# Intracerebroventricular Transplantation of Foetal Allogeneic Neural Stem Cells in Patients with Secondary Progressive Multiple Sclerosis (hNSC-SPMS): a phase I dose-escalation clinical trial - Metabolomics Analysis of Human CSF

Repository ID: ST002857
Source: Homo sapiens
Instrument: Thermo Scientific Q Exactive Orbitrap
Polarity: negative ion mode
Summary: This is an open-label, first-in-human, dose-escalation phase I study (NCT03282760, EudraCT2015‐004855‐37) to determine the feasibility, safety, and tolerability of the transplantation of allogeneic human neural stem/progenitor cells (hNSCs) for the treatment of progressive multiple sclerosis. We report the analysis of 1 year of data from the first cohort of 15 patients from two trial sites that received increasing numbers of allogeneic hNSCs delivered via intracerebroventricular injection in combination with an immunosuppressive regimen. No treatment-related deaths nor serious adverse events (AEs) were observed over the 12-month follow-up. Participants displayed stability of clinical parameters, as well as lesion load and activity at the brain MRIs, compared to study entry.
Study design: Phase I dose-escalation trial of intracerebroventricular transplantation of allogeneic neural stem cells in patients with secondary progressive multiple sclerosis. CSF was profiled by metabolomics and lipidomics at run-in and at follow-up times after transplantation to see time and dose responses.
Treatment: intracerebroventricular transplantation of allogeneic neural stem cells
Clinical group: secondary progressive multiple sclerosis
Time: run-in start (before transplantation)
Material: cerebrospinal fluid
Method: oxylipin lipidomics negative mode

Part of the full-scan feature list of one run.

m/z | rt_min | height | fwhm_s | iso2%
193.086 | 3.74 | 2.0e4 | 4 | -
118.926 | 3.75 | 4.8e4 | 5 | -
431.265 | 3.76 | 3.8e4 | 2 | -
139.050 | 3.76 | 2.0e4 | 30 | -
705.329 | 3.76 | 2.9e5 | 2 | 13
241.181 | 3.76 | 7.0e4 | 61 | -
695.300 | 3.76 | 3.7e4 | 2 | -
263.165 | 3.76 | 3.4e4 | 2 | -
431.229 | 3.76 | 2.7e4 | 3 | -
467.265 | 3.77 | 8.4e4 | 2 | -
237.044 | 3.77 | 5.9e4 | 4 | -
583.257 | 3.77 | 5.5e4 | 2 | -
253.075 | 3.77 | 4.3e4 | 3 | -
315.181 | 3.77 | 3.8e4 | 6 | -
331.249 | 3.77 | 2.6e4 | 5 | -
279.158 | 3.77 | 5.6e4 | 2 | -
438.213 | 3.77 | 3.1e4 | 2 | -
223.375 | 3.78 | 1.1e5 | 5 | -
513.283 | 3.78 | 4.7e4 | 2 | -
393.229 | 3.78 | 3.3e4 | 2 | -
222.679 | 3.79 | 9.4e4 | 3 | -
238.672 | 3.79 | 4.8e4 | 5 | -
295.154 | 3.79 | 2.2e4 | 8 | -
187.133 | 3.79 | 9.8e4 | 5 | -
343.213 | 3.80 | 8.2e4 | 2 | -
431.219 | 3.80 | 4.6e4 | 2 | -
464.237 | 3.80 | 4.1e4 | 12 | -
341.233 | 3.80 | 3.5e4 | 4 | -
400.180 | 3.80 | 2.2e4 | 2 | -
281.176 | 3.80 | 2.1e4 | 6 | -
391.286 | 3.81 | 4.3e4 | 3 | -
253.144 | 3.81 | 2.1e4 | 15 | -
327.164 | 3.81 | 2.2e4 | 3 | -
249.113 | 3.81 | 2.0e4 | 19 | -
285.134 | 3.82 | 1.3e5 | 3 | -
448.307 | 3.82 | 1.2e5 | 2 | -
457.332 | 3.82 | 3.5e4 | 2 | -
431.265 | 3.82 | 3.4e4 | 3 | -
211.061 | 3.82 | 3.1e4 | 3 | -
449.327 | 3.83 | 3.6e4 | 2 | -
761.355 | 3.83 | 2.8e4 | 6 | -
372.239 | 3.83 | 2.4e4 | 2 | -
375.025 | 3.83 | 2.6e5 | 3 | 20
411.001 | 3.83 | 2.3e4 | 2 | -
425.053 | 3.84 | 8.4e4 | 2 | -
365.034 | 3.84 | 3.6e4 | 2 | -
427.050 | 3.84 | 3.5e4 | 1 | -
359.010 | 3.84 | 3.4e4 | 2 | -
315.254 | 3.84 | 2.8e4 | 5 | -
299.186 | 3.84 | 2.2e4 | 6 | -
431.033 | 3.85 | 2.1e5 | 2 | 19
103.039 | 3.85 | 1.6e5 | 43 | -
243.196 | 3.85 | 1.0e5 | 3 | -
384.950 | 3.85 | 5.6e4 | 3 | -
381.950 | 3.85 | 5.1e4 | 3 | -
323.184 | 3.85 | 4.9e4 | 3 | -
449.043 | 3.85 | 4.2e4 | 3 | -
378.951 | 3.85 | 3.5e4 | 3 | -
127.039 | 3.85 | 2.8e4 | 9 | -
386.952 | 3.85 | 2.3e4 | 2 | -
237.150 | 3.85 | 2.0e4 | 9 | -
168.019 | 3.85 | 2.2e5 | 2 | -
195.014 | 3.85 | 2.1e5 | 2 | -
483.998 | 3.85 | 1.9e5 | 3 | 10
209.067 | 3.85 | 1.7e5 | 3 | -
150.988 | 3.85 | 1.5e5 | 3 | -
137.026 | 3.85 | 8.8e4 | 3 | -
275.036 | 3.85 | 8.2e4 | 3 | -
387.988 | 3.85 | 6.4e4 | 2 | -
384.990 | 3.85 | 5.8e4 | 3 | -
211.046 | 3.85 | 5.3e4 | 3 | -
382.949 | 3.85 | 4.4e4 | 3 | -
277.033 | 3.85 | 3.9e4 | 3 | -
495.300 | 3.85 | 3.8e4 | 2 | -
495.263 | 3.85 | 3.8e4 | 2 | -
439.153 | 3.85 | 3.5e4 | 15 | -
353.041 | 3.85 | 3.2e4 | 3 | -
624.050 | 3.85 | 3.0e4 | 2 | -
383.950 | 3.85 | 2.8e4 | 3 | -
380.949 | 3.85 | 2.7e4 | 3 | -
196.014 | 3.85 | 2.0e4 | 2 | -
333.138 | 3.86 | 2.0e5 | 2 | -
329.092 | 3.86 | 4.0e4 | 2 | -
213.025 | 3.86 | 2.1e4 | 3 | -
433.012 | 3.86 | 2.2e4 | 12 | -
316.057 | 3.87 | 2.5e5 | 3 | -
267.124 | 3.87 | 2.0e5 | 2 | -
317.054 | 3.87 | 1.6e5 | 2 | -
351.035 | 3.87 | 6.7e4 | 3 | -
201.149 | 3.87 | 5.3e4 | 8 | -
223.133 | 3.87 | 4.2e4 | 2 | -
353.031 | 3.87 | 3.0e4 | 3 | -
243.018 | 3.87 | 2.5e4 | 3 | -
289.106 | 3.87 | 2.4e4 | 2 | -
447.064 | 3.88 | 1.6e5 | 6 | -
501.052 | 3.88 | 2.9e4 | 5 | -
573.365 | 3.88 | 2.2e4 | 4 | -
387.286 | 3.88 | 1.5e5 | 2 | -
273.171 | 3.88 | 4.9e4 | 3 | -
197.154 | 3.88 | 3.6e4 | 5 | -
447.312 | 3.88 | 2.0e4 | 3 | -
241.144 | 3.89 | 9.8e4 | 5 | -
253.181 | 3.89 | 2.1e4 | 15 | -
375.025 | 3.90 | 2.5e5 | 4 | 16
386.291 | 3.90 | 4.7e4 | 2 | -
421.157 | 3.90 | 3.9e4 | 2 | -
411.001 | 3.90 | 2.1e4 | 3 | -
393.105 | 3.90 | 2.0e4 | 4 | -
357.014 | 3.90 | 2.2e5 | 3 | -
211.061 | 3.90 | 7.0e4 | 3 | -
311.063 | 3.90 | 5.3e4 | 3 | -
487.255 | 3.90 | 3.9e4 | 2 | -
343.053 | 3.91 | 2.4e4 | 5 | -
365.035 | 3.91 | 3.1e5 | 2 | 15
302.005 | 3.91 | 2.4e5 | 2 | -
303.002 | 3.91 | 1.8e5 | 2 | -
427.033 | 3.91 | 1.7e5 | 2 | 46
368.993 | 3.91 | 1.1e5 | 2 | -
437.062 | 3.91 | 9.5e4 | 2 | 86
228.966 | 3.91 | 7.9e4 | 2 | -
225.149 | 3.91 | 5.1e4 | 9 | -
235.007 | 3.91 | 4.6e4 | 2 | -
481.088 | 3.91 | 4.1e4 | 2 | -
347.011 | 3.91 | 3.4e4 | 3 | -
181.159 | 3.91 | 3.1e4 | 6 | -
150.988 | 3.92 | 1.5e5 | 3 | -
249.149 | 3.92 | 5.9e4 | 2 | -
429.047 | 3.92 | 3.2e4 | 2 | -
444.996 | 3.92 | 2.7e4 | 1 | -
224.032 | 3.93 | 1.2e5 | 4 | -
375.060 | 3.93 | 8.5e4 | 2 | -
448.065 | 3.93 | 5.5e4 | 6 | -
150.012 | 3.93 | 4.1e4 | 6 | -
417.072 | 3.93 | 2.5e4 | 4 | -
283.155 | 3.93 | 1.3e5 | 2 | -
435.082 | 3.93 | 8.3e4 | 3 | -
479.108 | 3.93 | 6.7e4 | 2 | -
449.062 | 3.93 | 4.2e4 | 6 | -
431.033 | 3.94 | 2.6e5 | 3 | 20
282.995 | 3.94 | 1.1e5 | 5 | -
302.022 | 3.94 | 7.9e4 | 2 | -
229.144 | 3.94 | 6.4e4 | 3 | -
335.003 | 3.94 | 5.6e4 | 2 | -
303.020 | 3.94 | 2.9e4 | 3 | -
337.000 | 3.94 | 2.3e4 | 3 | -
527.021 | 3.94 | 2.2e5 | 2 | 30
436.970 | 3.94 | 6.9e4 | 2 | -
562.997 | 3.94 | 3.2e4 | 1 | -
311.186 | 3.94 | 2.6e4 | 2 | -
450.044 | 3.94 | 2.2e4 | 6 | -
271.192 | 3.95 | 1.2e5 | 2 | -
266.104 | 3.95 | 8.3e4 | 2 | -
358.993 | 3.95 | 3.4e4 | 8 | -
529.206 | 3.96 | 1.4e5 | 2 | -
283.192 | 3.96 | 6.1e4 | 4 | -
307.191 | 3.97 | 8.2e4 | 3 | -
391.270 | 3.97 | 5.3e4 | 8 | -
320.190 | 3.97 | 5.2e4 | 3 | -
238.672 | 3.97 | 2.8e4 | 12 | -
269.212 | 3.98 | 1.8e5 | 124 | -
291.016 | 3.98 | 1.2e5 | 2 | -
233.028 | 3.98 | 7.6e4 | 2 | -
421.030 | 3.98 | 6.9e4 | 3 | 20
127.038 | 3.98 | 2.2e4 | 2 | -
411.001 | 3.98 | 2.0e4 | 3 | -
249.978 | 3.98 | 3.9e4 | 9 | -
222.684 | 3.98 | 3.4e4 | 3 | -
377.021 | 3.98 | 3.2e4 | 3 | -
285.207 | 3.99 | 2.4e5 | 3 | -
284.974 | 4.00 | 4.6e4 | 2 | -
389.270 | 4.00 | 2.5e4 | 2 | -
323.186 | 4.01 | 3.0e4 | 2 | -
447.312 | 4.02 | 1.2e5 | 3 | -
345.068 | 4.02 | 1.1e5 | 2 | -
257.212 | 4.02 | 5.0e4 | 4 | -
501.052 | 4.02 | 4.0e4 | 2 | -
687.318 | 4.02 | 1.0e5 | 5 | 26
414.323 | 4.02 | 6.3e4 | 3 | -
225.111 | 4.02 | 5.6e4 | 4 | -
157.122 | 4.02 | 5.2e4 | 2 | -
118.926 | 4.02 | 4.1e4 | 11 | -
325.238 | 4.02 | 2.9e4 | 3 | -
407.266 | 4.02 | 2.7e4 | 3 | -
316.058 | 4.03 | 2.6e5 | 2 | -
558.017 | 4.03 | 1.8e5 | 3 | 20
381.054 | 4.03 | 1.5e5 | 3 | 32
239.023 | 4.03 | 1.3e5 | 2 | -
138.026 | 4.03 | 1.0e5 | 2 | -
413.003 | 4.03 | 8.7e4 | 3 | 38
277.144 | 4.03 | 7.2e4 | 2 | -
264.983 | 4.03 | 5.0e4 | 2 | -
343.053 | 4.03 | 4.8e4 | 2 | -
333.139 | 4.03 | 3.7e4 | 4 | -
493.069 | 4.03 | 3.3e4 | 3 | -
455.986 | 4.03 | 3.2e4 | 2 | -
456.968 | 4.03 | 3.0e4 | 2 | -
433.012 | 4.03 | 2.8e4 | 3 | -
297.581 | 4.03 | 2.5e5 | 2 | 17
296.511 | 4.03 | 2.3e5 | 2 | -
133.068 | 4.03 | 1.7e5 | 2 | -
317.054 | 4.03 | 1.6e5 | 3 | -
680.076 | 4.03 | 1.3e5 | 2 | 44
313.496 | 4.03 | 1.2e5 | 2 | -
159.008 | 4.03 | 1.0e5 | 2 | -
281.015 | 4.03 | 6.2e4 | 2 | -
314.490 | 4.03 | 6.2e4 | 2 | -
297.508 | 4.03 | 6.1e4 | 2 | -
458.969 | 4.03 | 5.1e4 | 2 | -
403.048 | 4.03 | 4.5e4 | 2 | -
353.049 | 4.03 | 4.0e4 | 2 | -
151.079 | 4.03 | 3.7e4 | 2 | -
311.223 | 4.03 | 3.7e4 | 16 | -
298.503 | 4.03 | 3.6e4 | 2 | -
395.004 | 4.03 | 3.1e4 | 2 | -
482.990 | 4.03 | 2.6e4 | 3 | -
153.058 | 4.03 | 2.4e4 | 2 | -
457.969 | 4.03 | 2.1e4 | 3 | -
525.041 | 4.03 | 2.0e4 | 4 | -
237.043 | 4.03 | 2.0e4 | 2 | -
184.097 | 4.03 | 2.0e4 | 23 | -
452.971 | 4.03 | 2.0e4 | 3 | -
224.031 | 4.04 | 2.7e5 | 1 | -
416.002 | 4.04 | 1.1e5 | 3 | -
435.296 | 4.04 | 1.0e5 | 2 | -
451.023 | 4.04 | 9.2e4 | 2 | -
455.969 | 4.04 | 4.8e4 | 2 | -
287.223 | 4.04 | 3.7e4 | 3 | -
169.086 | 4.04 | 3.4e4 | 4 | -
403.110 | 4.04 | 3.4e4 | 4 | -
194.048 | 4.04 | 2.4e4 | 5 | -
179.074 | 4.04 | 2.4e4 | 2 | -
423.193 | 4.04 | 2.3e4 | 31 | -
579.999 | 4.04 | 2.2e4 | 3 | -
146.081 | 4.04 | 2.1e4 | 13 | -
312.506 | 4.04 | 1.8e5 | 2 | -
296.518 | 4.04 | 1.1e5 | 2 | -
223.375 | 4.04 | 7.0e4 | 8 | -
380.281 | 4.04 | 6.8e4 | 3 | -
458.001 | 4.05 | 7.4e4 | 4 | -
427.285 | 4.05 | 3.9e4 | 2 | -
431.317 | 4.05 | 3.7e4 | 4 | -
239.445 | 4.05 | 3.6e4 | 4 | -
389.255 | 4.05 | 2.8e4 | 6 | -
430.317 | 4.05 | 2.0e4 | 4 | -
222.684 | 4.06 | 4.1e4 | 3 | -
437.291 | 4.06 | 2.9e4 | 2 | -
242.176 | 4.06 | 2.0e4 | 14 | -
449.043 | 4.06 | 1.4e5 | 2 | -
485.019 | 4.06 | 3.8e4 | 2 | -
202.939 | 4.06 | 2.2e4 | 20 | -
447.972 | 4.06 | 2.0e4 | 2 | -
495.049 | 4.07 | 2.3e5 | 2 | 24
541.037 | 4.07 | 2.1e4 | 2 | -
215.165 | 4.10 | 9.9e4 | 4 | -
412.307 | 4.10 | 7.7e4 | 4 | -
277.181 | 4.10 | 5.7e4 | 2 | -
371.244 | 4.10 | 4.9e4 | 2 | -
315.181 | 4.10 | 4.8e4 | 3 | -
303.989 | 4.10 | 4.0e4 | 20 | -
239.165 | 4.10 | 3.4e4 | 3 | -
569.171 | 4.11 | 6.7e4 | 2 | -
209.012 | 4.11 | 6.0e4 | 2 | -
301.023 | 4.11 | 2.5e5 | 4 | -
419.051 | 4.11 | 1.3e5 | 2 | 18
255.160 | 4.11 | 1.1e5 | 3 | -
425.053 | 4.11 | 1.0e5 | 4 | 51
375.042 | 4.11 | 7.9e4 | 2 | -
315.022 | 4.11 | 7.0e4 | 3 | -
282.995 | 4.11 | 6.2e4 | 4 | -
367.014 | 4.11 | 4.1e4 | 3 | -
309.207 | 4.11 | 3.7e4 | 3 | -
323.148 | 4.11 | 2.5e4 | 3 | -
285.207 | 4.12 | 2.2e5 | 2 | -
431.033 | 4.12 | 2.0e5 | 5 | 24
747.376 | 4.12 | 9.3e4 | 4 | 15
247.170 | 4.12 | 6.2e4 | 2 | -
307.189 | 4.12 | 3.7e4 | 3 | -
459.273 | 4.12 | 5.5e4 | 2 | -
525.041 | 4.12 | 4.8e4 | 2 | -
329.074 | 4.12 | 4.7e4 | 2 | -
333.208 | 4.12 | 2.9e4 | 2 | -
447.312 | 4.13 | 8.2e4 | 2 | -
434.991 | 4.13 | 2.1e4 | 2 | -
437.291 | 4.13 | 2.1e4 | 2 | -
431.317 | 4.14 | 1.2e5 | 3 | -
315.254 | 4.14 | 7.2e4 | 4 | -
477.323 | 4.14 | 5.7e4 | 3 | -
300.218 | 4.14 | 3.7e4 | 4 | -
499.305 | 4.14 | 3.2e4 | 3 | -
393.151 | 4.15 | 6.2e4 | 2 | -
315.135 | 4.15 | 3.0e4 | 2 | -
405.107 | 4.15 | 2.3e4 | 2 | -
387.134 | 4.15 | 2.2e4 | 2 | -
497.289 | 4.15 | 2.0e5 | 2 | -
277.145 | 4.15 | 7.7e4 | 3 | -
465.278 | 4.15 | 7.6e4 | 2 | 29
487.260 | 4.15 | 3.7e4 | 2 | -
565.276 | 4.15 | 3.2e4 | 2 | -
289.937 | 4.16 | 4.7e4 | 20 | -
311.063 | 4.16 | 4.4e4 | 5 | -
479.284 | 4.17 | 4.6e4 | 3 | -
323.186 | 4.17 | 2.3e4 | 2 | -
499.072 | 4.17 | 2.2e4 | 2 | -
575.070 | 4.17 | 2.1e4 | 6 | -
387.239 | 4.17 | 7.3e4 | 2 | -
444.991 | 4.18 | 2.5e5 | 2 | 19
503.031 | 4.18 | 2.4e5 | 2 | 52
513.059 | 4.18 | 2.2e5 | 2 | 26
423.010 | 4.18 | 1.4e5 | 2 | 17
304.964 | 4.18 | 1.4e5 | 2 | -
232.924 | 4.18 | 7.0e4 | 2 | -
557.086 | 4.18 | 6.5e4 | 2 | -
495.049 | 4.18 | 6.0e4 | 3 | -
315.022 | 4.18 | 4.9e4 | 2 | -
627.037 | 4.18 | 4.8e4 | 2 | -
512.978 | 4.18 | 4.7e4 | 2 | -
350.970 | 4.18 | 4.0e4 | 2 | -
507.028 | 4.18 | 3.0e4 | 3 | -
347.011 | 4.18 | 3.0e4 | 2 | -
305.963 | 4.18 | 2.9e4 | 2 | -
274.972 | 4.18 | 2.8e4 | 2 | -
434.962 | 4.18 | 2.4e4 | 2 | -
530.050 | 4.18 | 2.3e4 | 2 | -
380.997 | 4.18 | 2.1e4 | 2 | -
375.146 | 4.19 | 2.3e4 | 2 | -
313.182 | 4.19 | 2.2e4 | 2 | -
427.285 | 4.20 | 3.0e4 | 2 | -
385.307 | 4.20 | 2.5e4 | 2 | -
271.228 | 4.21 | 1.4e5 | 9 | -
507.224 | 4.21 | 5.8e4 | 2 | -
795.376 | 4.21 | 3.1e4 | 3 | -
292.995 | 4.21 | 2.3e4 | 3 | -
479.108 | 4.22 | 3.3e4 | 3 | -
301.023 | 4.23 | 2.8e5 | 3 | -
425.054 | 4.23 | 1.7e5 | 3 | 48
226.987 | 4.23 | 6.4e4 | 2 | -
302.023 | 4.23 | 3.2e4 | 3 | -
367.014 | 4.23 | 3.2e4 | 2 | -
349.055 | 4.23 | 7.7e4 | 3 | -
291.016 | 4.23 | 7.4e4 | 2 | -
283.086 | 4.23 | 7.0e4 | 7 | -
233.028 | 4.23 | 4.6e4 | 2 | -
414.323 | 4.23 | 3.7e4 | 5 | -
439.054 | 4.23 | 3.0e4 | 2 | -
269.034 | 4.23 | 2.0e4 | 3 | -
333.137 | 4.24 | 1.5e5 | 4 | -
383.242 | 4.24 | 1.8e5 | 2 | -
240.064 | 4.24 | 5.4e4 | 7 | -
323.107 | 4.24 | 3.3e4 | 3 | -
373.213 | 4.24 | 3.0e4 | 2 | -
451.229 | 4.24 | 3.0e4 | 2 | -
517.031 | 4.24 | 2.0e4 | 6 | -
243.197 | 4.25 | 4.9e4 | 3 | -
222.679 | 4.25 | 4.9e4 | 8 | -
351.231 | 4.25 | 2.1e4 | 2 | -
559.385 | 4.26 | 7.8e4 | 4 | -
365.141 | 4.26 | 5.8e4 | 8 | -
313.239 | 4.26 | 8.2e4 | 3 | -
284.974 | 4.26 | 7.7e4 | 4 | -
223.375 | 4.26 | 6.0e4 | 4 | -
445.085 | 4.27 | 3.0e5 | 3 | 22
499.072 | 4.27 | 2.0e5 | 3 | 51
167.019 | 4.27 | 1.9e5 | 4 | -
509.100 | 4.27 | 1.3e5 | 2 | 26
463.096 | 4.27 | 1.1e5 | 2 | 25
553.127 | 4.27 | 4.7e4 | 2 | -
222.684 | 4.27 | 3.4e4 | 6 | -
389.255 | 4.27 | 2.9e4 | 2 | -
168.019 | 4.27 | 2.1e4 | 5 | -
239.445 | 4.27 | 2.1e4 | 8 | -
393.105 | 4.28 | 2.2e4 | 7 | -
375.025 | 4.28 | 1.2e5 | 5 | -
441.033 | 4.28 | 2.7e4 | 2 | -
297.244 | 4.29 | 2.8e5 | 3 | -
527.021 | 4.29 | 2.3e5 | 3 | 34
357.014 | 4.29 | 1.3e5 | 3 | -
436.971 | 4.29 | 7.9e4 | 2 | 19
409.022 | 4.29 | 5.9e4 | 3 | 61
171.138 | 4.29 | 3.8e4 | 3 | -
562.998 | 4.29 | 3.5e4 | 2 | -
391.271 | 4.29 | 2.9e4 | 2 | -
377.039 | 4.29 | 2.9e4 | 2 | -
595.009 | 4.29 | 2.8e4 | 2 | -
173.030 | 4.29 | 2.7e4 | 19 | -
365.231 | 4.29 | 2.5e4 | 3 | -
564.995 | 4.29 | 2.2e4 | 2 | -
311.223 | 4.30 | 1.6e5 | 2 | -
573.027 | 4.30 | 5.3e4 | 2 | -
333.205 | 4.30 | 3.2e4 | 2 | -
509.010 | 4.30 | 2.2e4 | 2 | -
299.223 | 4.30 | 4.1e4 | 3 | -
195.014 | 4.30 | 2.3e4 | 2 | -
307.047 | 4.31 | 5.0e4 | 2 | -
485.020 | 4.31 | 3.8e4 | 3 | -
365.035 | 4.31 | 3.4e4 | 3 | -
283.228 | 4.31 | 2.1e4 | 20 | -
479.017 | 4.32 | 2.8e4 | 2 | -
433.012 | 4.32 | 2.9e4 | 6 | -
242.943 | 4.33 | 2.4e4 | 20 | -
312.506 | 4.33 | 2.4e4 | 3 | -
